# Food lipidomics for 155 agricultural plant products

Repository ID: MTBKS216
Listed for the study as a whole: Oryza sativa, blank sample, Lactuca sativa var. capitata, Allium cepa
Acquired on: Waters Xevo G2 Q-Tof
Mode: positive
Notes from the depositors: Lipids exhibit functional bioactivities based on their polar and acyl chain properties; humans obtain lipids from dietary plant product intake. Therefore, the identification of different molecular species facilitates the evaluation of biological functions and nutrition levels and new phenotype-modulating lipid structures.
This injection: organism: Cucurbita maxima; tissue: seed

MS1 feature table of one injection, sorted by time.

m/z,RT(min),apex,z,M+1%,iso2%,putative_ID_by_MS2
203.0533,0.24,1.0e4,-,-,-,
118.0865,0.25,4.6e4,1,6,-,
104.1073,0.25,5.4e3,-,-,-,
692.3462,0.25,4.0e3,-,-,-,
275.1074,0.25,3.0e3,-,-,-,
139.0501,0.25,2.9e3,-,-,-,
199.0870,0.27,4.2e4,1,15,-,C12H11N2O+
169.0765,0.27,1.5e4,-,-,-,
183.0926,0.27,1.2e4,1,16,-,
151.0974,0.27,6.5e3,-,-,-,
157.0833,0.27,4.8e3,-,-,-,
205.0967,0.27,4.4e3,-,-,-,
130.1594,0.27,4.2e3,-,-,-,
170.0798,0.27,3.5e3,-,-,-,
136.0613,0.27,2.7e3,-,-,-,
365.1055,0.30,6.5e3,-,-,-,
160.0758,0.30,5.9e3,-,-,-,
188.0714,0.30,4.4e3,-,-,-,
135.1011,0.30,2.9e3,-,-,-,
172.1337,0.33,1.2e4,-,-,-,
197.1171,0.33,6.9e3,-,-,-,
155.1071,0.33,3.8e3,1,19,-,
268.1025,0.33,3.5e3,-,-,-,
146.0604,0.33,2.8e3,-,-,-,
200.1650,0.34,6.0e3,-,-,-,
367.2078,0.34,2.8e3,-,-,-,
202.1218,0.34,2.7e3,-,-,-,
350.2309,0.35,3.9e3,-,-,-,
333.2041,0.35,3.2e3,1,24,-,
171.1488,0.35,3.2e3,-,-,-,
244.1906,0.39,1.0e4,1,19,-,
214.1808,0.39,4.6e3,1,12,-,
226.1801,0.42,1.6e4,1,18,-,
211.1686,0.45,3.2e3,-,-,-,
228.1957,0.46,6.0e4,1,14,-,
250.1765,0.46,3.9e3,-,-,-,
211.1708,0.46,3.7e3,-,-,-,
193.1580,0.46,3.6e3,1,13,-,
269.2002,0.61,1.3e4,1,21,-,
268.1927,0.64,3.1e3,-,-,-,
225.1963,0.67,3.4e3,-,-,-,
144.9828,0.72,2.8e3,-,-,-,
202.1243,0.78,2.7e3,-,-,-,
267.1845,0.83,5.9e3,-,-,-,
452.3200,0.99,1.3e4,1,26,-,
277.2158,1.21,1.0e4,1,15,-,
316.2839,1.29,1.0e5,1,22,3,
267.1715,1.30,3.8e3,-,-,-,
279.1585,1.32,1.2e4,1,18,-,
149.0240,1.32,1.1e4,1,9,-,
205.0862,1.32,4.3e3,-,-,-,
298.2741,1.37,1.3e4,1,24,-,
280.2635,1.37,3.3e3,-,-,-,
277.2161,1.47,1.3e4,1,18,-,
318.2994,1.50,8.7e4,1,18,4,
279.2310,1.50,1.2e4,1,15,-,
295.2263,1.50,6.2e3,1,23,-,
520.3381,1.59,7.1e3,1,42,-,
578.4193,1.60,3.3e4,1,37,9,
560.4100,1.60,6.7e3,1,37,-,
423.3613,1.61,6.5e3,1,31,-,
328.2836,1.68,3.0e4,1,17,-,
342.3002,1.68,7.0e3,1,18,-,
358.2371,1.70,4.2e3,-,-,-,
302.3019,1.72,6.6e3,1,14,-,
279.2316,1.78,1.8e4,1,21,-,
335.1984,1.78,2.7e3,-,-,-,
297.2424,1.80,2.2e4,1,21,-,
319.2237,1.80,5.6e3,-,-,-,
322.2736,1.83,4.5e3,-,-,-,
504.3230,1.86,4.0e4,1,36,6,
487.2942,1.86,6.0e3,1,42,-,
228.2329,1.86,3.4e3,-,-,-,
518.3352,1.86,2.7e3,-,-,-,
496.3354,1.90,8.4e3,-,-,-,
330.2995,1.92,2.0e4,1,20,-,
344.3131,1.92,3.4e3,-,-,-,
274.1592,2.03,3.2e3,-,-,-,
274.1554,2.04,2.7e3,-,-,-,
683.4422,2.11,1.3e4,1,52,-,C34H58F3N8OS+
324.2897,2.14,1.5e4,1,22,-,
336.3224,2.14,3.0e3,-,-,-,
255.2311,2.16,5.5e3,-,-,-,
566.3806,2.17,4.8e5,1,30,7,
588.3609,2.17,1.3e4,1,34,-,
604.3364,2.17,3.0e3,-,-,-,
423.3608,2.24,1.1e4,-,-,-,
313.2732,2.26,3.2e3,1,9,-,
606.4161,2.28,4.5e3,-,-,-,
355.2835,2.29,8.5e3,1,25,-,
377.2650,2.29,7.6e3,-,-,-,
337.2720,2.29,3.0e3,-,-,-,
372.3112,2.33,4.9e3,-,-,-,
256.2634,2.42,2.4e4,1,20,-,
326.3056,2.48,3.5e3,-,-,-,
379.2834,2.53,3.1e3,-,-,-,
354.3360,2.56,3.8e3,1,35,-,
282.2766,2.58,1.1e4,1,27,-,
282.2785,2.64,1.7e4,-,-,-,
340.3211,2.64,7.0e3,-,-,-,
283.2785,2.66,3.7e3,-,-,-,
413.3392,2.72,4.3e3,-,-,-,
282.2212,2.73,4.3e4,1,22,-,
669.4340,2.75,4.2e3,-,-,-,
682.4456,2.77,4.8e5,1,51,14,
528.3909,2.77,2.7e4,1,23,-,
228.1955,2.77,1.7e4,-,-,-,
740.4958,2.77,1.2e4,-,-,-,
545.3975,2.77,1.0e4,1,31,-,
423.3610,2.77,6.2e3,-,-,-,
189.1644,2.77,3.5e3,-,-,-,
704.4268,2.81,8.5e3,-,-,-,
720.4015,2.81,3.8e3,1,46,-,
527.3851,2.82,1.6e4,-,-,-,
284.2942,2.87,3.0e4,-,-,-,
427.3544,2.88,4.9e3,1,28,-,
228.1960,2.93,1.6e4,1,20,-,
668.4280,2.95,1.4e4,-,-,-,
622.4452,2.99,5.9e5,1,42,10,C39H60NO5+
627.4028,2.99,3.7e4,1,38,-,C39H56NaO5+
527.3878,2.99,3.1e4,1,22,10,
587.4072,2.99,3.0e4,-,-,-,
663.4735,2.99,1.9e4,-,-,-,C41H63N2O5+
643.3750,2.99,1.1e4,-,-,-,
604.4333,2.99,1.1e4,1,47,-,
424.3509,2.99,3.4e3,-,-,-,
310.3095,3.02,7.2e3,1,21,-,
427.3549,3.04,5.0e3,-,-,-,
147.9317,3.06,2.7e3,-,-,-,
595.3956,3.07,3.7e3,1,24,-,
413.2656,3.19,9.0e3,1,23,-,
429.2400,3.20,3.7e3,-,-,-,
261.1492,3.20,3.4e3,-,-,-,
391.2832,3.22,2.1e5,1,26,4,
149.0233,3.22,2.0e4,1,7,-,
851.5276,3.22,1.3e4,1,48,14,
279.1585,3.22,1.2e4,1,20,-,
798.5840,3.22,8.2e3,1,40,24,
167.0333,3.22,6.7e3,-,-,-,
449.3389,3.22,5.1e3,-,-,-,
592.4560,3.24,6.0e3,1,39,-,
873.5061,3.24,4.9e3,1,38,-,
869.5576,3.24,2.8e3,-,-,-,
371.3144,3.27,1.3e4,1,23,-,C22H43O4+
694.4437,3.27,5.0e3,1,51,-,
312.3251,3.34,8.7e3,-,-,-,
597.4128,3.36,5.5e3,-,-,-,
798.5648,3.38,3.3e4,-,-,-,C44H80NO9P [M+H]+
592.4525,3.38,5.5e3,-,-,-,
662.4792,3.41,9.6e3,1,49,-,
584.4215,3.41,5.7e3,-,-,-,
606.4734,3.41,5.2e3,1,41,-,
585.4250,3.41,4.0e3,1,18,-,
666.5304,3.41,3.5e3,-,-,-,
684.4610,3.44,6.1e5,-,-,-,C44H62NO5+
527.3876,3.44,3.2e5,1,41,9,
338.3407,3.44,2.2e5,1,24,3,
666.4500,3.44,1.2e5,1,48,13,C44H60NO4+
649.4239,3.44,8.9e4,-,-,-,
405.3500,3.44,5.1e4,-,-,-,
423.3616,3.44,1.9e4,1,31,-,
545.3972,3.44,1.8e4,-,-,-,
687.4720,3.44,1.5e4,-,-,-,
651.4324,3.44,1.0e4,-,-,-,
689.4171,3.44,8.9e3,-,-,-,
726.4923,3.44,5.9e3,-,-,-,
594.4719,3.47,3.3e3,-,-,-,
413.3407,3.51,7.7e3,1,43,-,
429.3348,3.53,1.7e4,-,-,-,
774.5645,3.53,1.6e4,-,-,-,
419.3144,3.56,3.9e4,1,31,-,
710.4760,3.56,3.8e3,-,-,-,
427.3558,3.59,1.2e5,1,33,-,
568.4273,3.59,1.0e4,1,48,-,
800.5752,3.59,9.7e3,-,-,-,
165.0925,3.59,3.6e3,-,-,-,
740.5268,3.59,3.0e3,-,-,-,
551.4219,3.59,2.9e3,-,-,-,
399.3462,3.62,1.1e4,-,-,-,
779.5405,3.64,5.9e3,-,-,-,
850.5404,3.66,4.0e3,-,-,-,
876.5587,3.68,1.4e4,1,45,15,PI 36:4; C45H79O13P [M+NH4]+
728.5168,3.68,3.2e3,1,44,-,
881.5140,3.68,3.1e3,-,-,-,
901.5545,3.73,2.9e3,-,-,-,
400.3420,3.74,3.7e3,-,-,-,
754.5376,3.75,1.5e4,1,48,-,
443.3512,3.77,4.1e3,1,41,-,
412.3334,3.78,5.2e3,-,-,-,
568.4289,3.78,3.8e3,1,47,-,
615.4964,3.79,1.5e4,-,-,-,
650.5355,3.79,1.3e4,-,-,-,
340.3575,3.79,9.4e3,-,-,-,
431.3527,3.79,7.2e3,-,-,-,
852.5579,3.82,1.3e5,1,51,14,PI 34:2; C43H79O13P [M+NH4]+
956.6209,3.82,4.6e3,-,-,-,
857.5125,3.82,4.0e3,-,-,-,
429.3723,3.86,1.0e5,-,-,-,C29H49O2+
780.5521,3.86,8.6e4,1,50,-,PC 36:5; C44H78NO8P [M+H]+
835.5306,3.86,4.0e4,1,53,-,
